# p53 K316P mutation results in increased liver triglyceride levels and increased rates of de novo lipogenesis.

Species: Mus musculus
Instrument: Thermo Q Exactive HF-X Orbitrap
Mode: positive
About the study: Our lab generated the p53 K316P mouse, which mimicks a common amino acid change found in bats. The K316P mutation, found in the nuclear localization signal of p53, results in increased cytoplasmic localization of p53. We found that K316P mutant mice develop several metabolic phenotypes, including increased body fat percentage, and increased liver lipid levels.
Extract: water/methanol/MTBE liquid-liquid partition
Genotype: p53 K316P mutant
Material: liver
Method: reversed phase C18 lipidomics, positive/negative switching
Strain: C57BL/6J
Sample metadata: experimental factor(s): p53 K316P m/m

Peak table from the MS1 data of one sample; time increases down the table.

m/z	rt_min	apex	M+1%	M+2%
606.4493	7.38	1.7e6	33	-
344.3502	7.38	1.2e6	23	-
455.3135	7.38	7.1e5	32	-
303.3046	7.38	7.0e5	-	-
814.5589	7.38	4.8e5	53	-
419.3156	7.38	4.6e5	-	-
602.4159	7.38	4.6e5	-	-
649.6612	7.38	4.4e5	-	-
580.4341	7.40	5.0e6	36	7
425.3604	7.47	4.3e5	-	-
311.2580	7.47	3.9e5	-	-
872.7702	7.50	2.0e7	58	-
575.5037	7.50	1.4e7	42	-
601.5193	7.50	1.1e7	37	-
577.5192	7.50	1.1e7	36	-
898.7850	7.50	1.0e7	63	-
900.8002	7.50	1.0e7	61	-
879.7409	7.50	6.8e6	57	-
603.5348	7.50	6.6e6	38	-
599.5051	7.50	5.9e6	-	-
896.7696	7.50	5.5e6	62	-
848.7692	7.50	4.7e6	57	-
870.7543	7.50	4.4e6	57	-
877.7252	7.50	4.4e6	58	-
758.5687	7.50	4.4e6	-	-
922.7839	7.50	4.1e6	55	-
312.3261	7.50	3.9e6	21	-
846.7545	7.50	3.4e6	55	-
920.7693	7.50	3.4e6	59	-
924.7995	7.50	3.1e6	-	-
895.7142	7.50	3.0e6	55	-
782.5682	7.50	2.7e6	-	-
905.7560	7.50	2.6e6	55	-
786.6004	7.50	2.6e6	-	-
903.7420	7.50	2.4e6	59	-
573.4882	7.50	2.3e6	-	-
760.5825	7.50	2.2e6	-	-
893.6989	7.50	2.0e6	-	-
894.7546	7.50	1.8e6	-	-
855.7422	7.50	1.6e6	54	-
361.2737	7.50	1.6e6	19	-
549.4881	7.50	1.5e6	-	-
772.5491	7.50	1.5e6	45	-
901.7278	7.50	1.3e6	52	-
853.7265	7.50	1.3e6	-	-
627.5347	7.50	1.3e6	-	-
788.6100	7.50	1.2e6	35	-
605.5492	7.50	1.2e6	-	-
551.5041	7.50	1.1e6	-	-
843.5125	7.50	1.0e6	34	-
860.5444	7.50	9.9e5	54	17
865.4993	7.50	9.7e5	66	-
625.5182	7.50	9.1e5	-	-
597.4882	7.50	8.6e5	-	-
524.3716	7.50	7.7e5	-	-
623.5036	7.50	7.4e5	-	-
929.7558	7.50	7.3e5	-	-
927.7421	7.50	6.4e5	-	-
887.4821	7.50	6.0e5	47	-
604.6021	7.50	4.9e5	-	-
886.5594	7.50	4.2e5	51	-
826.5390	7.56	1.1e6	60	14
387.2903	7.56	7.6e5	27	-
891.5149	7.56	5.0e5	56	-
480.2782	7.63	1.4e6	30	-
758.5688	7.63	8.5e5	-	-
760.5806	7.63	7.4e5	-	-
462.2674	7.63	7.4e5	33	-
806.5707	7.63	7.1e5	-	-
786.6018	7.63	6.2e5	-	-
421.3793	7.63	6.1e5	24	-
728.6260	7.63	4.9e5	38	-
756.6202	7.63	4.4e5	-	-
810.5279	7.63	3.9e5	71	-
788.5472	7.63	3.8e5	-	-
874.7858	7.66	7.2e6	55	-
385.2739	7.66	6.2e6	27	-
337.2738	7.66	6.2e6	20	-
841.4994	7.66	4.8e6	47	-
872.7710	7.66	4.7e6	61	-
575.5044	7.66	3.9e6	-	-
577.5196	7.66	3.7e6	-	-
601.5200	7.66	3.7e6	45	-
876.7996	7.66	3.6e6	42	16
879.7418	7.66	3.0e6	59	-
900.8009	7.66	2.9e6	55	-
836.5442	7.66	2.9e6	56	20
819.5175	7.66	2.8e6	55	12
603.5352	7.66	2.3e6	40	-
898.7859	7.66	2.2e6	58	-
877.7261	7.66	2.1e6	59	-
896.7709	7.66	1.5e6	55	-
895.7149	7.66	1.3e6	61	-
903.7427	7.66	1.1e6	-	-
905.7575	7.66	1.1e6	-	-
922.7858	7.66	1.1e6	-	-
924.7998	7.66	1.0e6	-	-
726.6118	7.66	9.7e5	46	-
870.7563	7.66	9.5e5	-	-
573.4885	7.66	8.8e5	-	-
